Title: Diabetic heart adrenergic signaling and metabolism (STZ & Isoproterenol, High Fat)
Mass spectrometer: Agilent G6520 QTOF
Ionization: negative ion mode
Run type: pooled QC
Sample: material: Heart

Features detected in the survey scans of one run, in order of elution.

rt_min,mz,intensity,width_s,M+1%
8.76,880.056,8.4e2,17,-
8.78,128.025,3.6e3,8,-
8.78,376.018,3.4e3,37,-
8.78,754.051,1.0e3,35,-
8.79,1135.080,3.4e3,34,-
8.79,1063.581,2.7e3,27,37
8.79,1024.052,1.7e3,21,-
8.81,1197.586,4.4e3,34,76
8.81,1045.986,3.4e3,36,45
8.81,1136.580,2.3e3,35,112
8.82,1072.575,1.9e3,26,65
8.84,900.041,2.2e3,43,-
8.86,1135.581,2.3e3,34,-
8.87,649.023,8.1e2,45,-
8.89,1025.052,1.4e3,20,-
8.91,121.022,4.0e3,11,13
8.91,525.006,1.6e3,18,-
8.91,410.114,8.1e2,19,-
8.92,1022.059,4.0e3,40,-
8.92,775.030,2.3e3,50,-
8.92,1149.068,1.4e3,38,82
8.92,1084.574,9.6e2,39,51
8.94,1082.578,1.5e3,48,-
8.94,1147.562,1.1e3,9,49
8.94,180.025,8.5e2,7,-
8.96,960.576,1.0e3,10,-
8.96,1146.568,9.8e2,23,-
8.96,74.019,8.9e2,24,-
8.97,887.495,1.2e3,36,-
8.99,1170.048,2.4e3,16,34
8.99,1083.577,1.6e3,42,-
8.99,884.514,8.4e2,15,-
9.01,206.000,3.0e3,51,-
9.01,217.096,8.1e2,13,-
9.02,397.999,1.6e3,52,-
9.02,273.990,1.4e3,18,-
9.04,1190.032,2.9e3,11,33
9.04,168.010,1.7e3,8,-
9.04,1169.051,1.6e3,17,-
9.06,808.988,1.4e3,16,-
9.06,363.060,8.2e2,20,-
9.07,176.030,4.4e3,11,16
9.07,173.108,3.2e3,9,-
9.07,959.573,2.9e3,51,36
9.07,129.038,1.1e3,6,-
9.09,163.990,4.2e3,24,-
9.09,558.967,2.1e3,15,-
9.09,310.983,1.9e3,15,-
9.09,145.981,1.4e3,16,-
9.09,830.970,1.3e3,8,-
9.09,959.942,1.3e3,301,-
9.09,546.991,1.1e3,8,-
9.11,1086.999,3.9e3,10,30
9.11,433.956,1.4e3,17,-
9.11,818.991,9.0e2,10,-
9.12,961.990,4.1e3,10,27
9.12,1108.982,3.0e3,9,33
9.12,214.134,2.0e3,9,-
9.12,292.972,1.6e3,15,-
9.12,852.950,9.1e2,11,-
9.12,327.220,8.1e2,37,-
9.14,580.948,2.3e3,11,-
9.14,158.072,1.2e3,11,-
9.14,457.976,1.1e3,14,-
9.14,872.515,1.1e3,36,-
9.14,117.049,1.0e3,13,-
9.14,312.996,1.0e3,9,-
9.14,874.934,8.4e2,8,-
9.14,546.985,8.3e2,12,-
9.16,1005.954,3.3e3,8,27
9.16,1130.964,2.2e3,8,34
9.16,1152.943,1.8e3,7,-
9.16,880.011,1.8e3,10,-
9.16,727.941,1.5e3,9,-
9.16,308.017,1.3e3,7,-
9.16,918.916,1.0e3,7,-
9.16,775.508,9.4e2,43,-
9.16,1154.944,8.8e2,8,-
9.17,733.020,3.6e3,11,23
9.17,937.973,1.8e3,19,50
9.17,916.915,1.6e3,9,-
9.17,1104.559,1.5e3,16,58
9.17,376.953,1.2e3,14,-
9.17,615.054,1.1e3,13,-
9.17,1063.914,9.9e2,8,-
9.17,229.961,8.6e2,13,-
9.19,477.937,2.9e3,12,-
9.19,769.925,2.4e3,9,-
9.19,771.920,1.3e3,10,-
9.19,1112.952,1.1e3,151,-
9.19,285.089,9.6e2,27,-
9.19,153.990,8.6e2,13,-
9.21,328.949,4.5e3,16,-
9.21,643.986,3.9e3,11,-
9.21,622.933,3.6e3,10,22
9.21,461.020,3.2e3,16,-
9.21,330.949,2.4e3,21,-
9.21,790.978,2.2e3,10,-
9.21,572.459,1.4e3,39,46
9.21,286.088,1.4e3,19,-
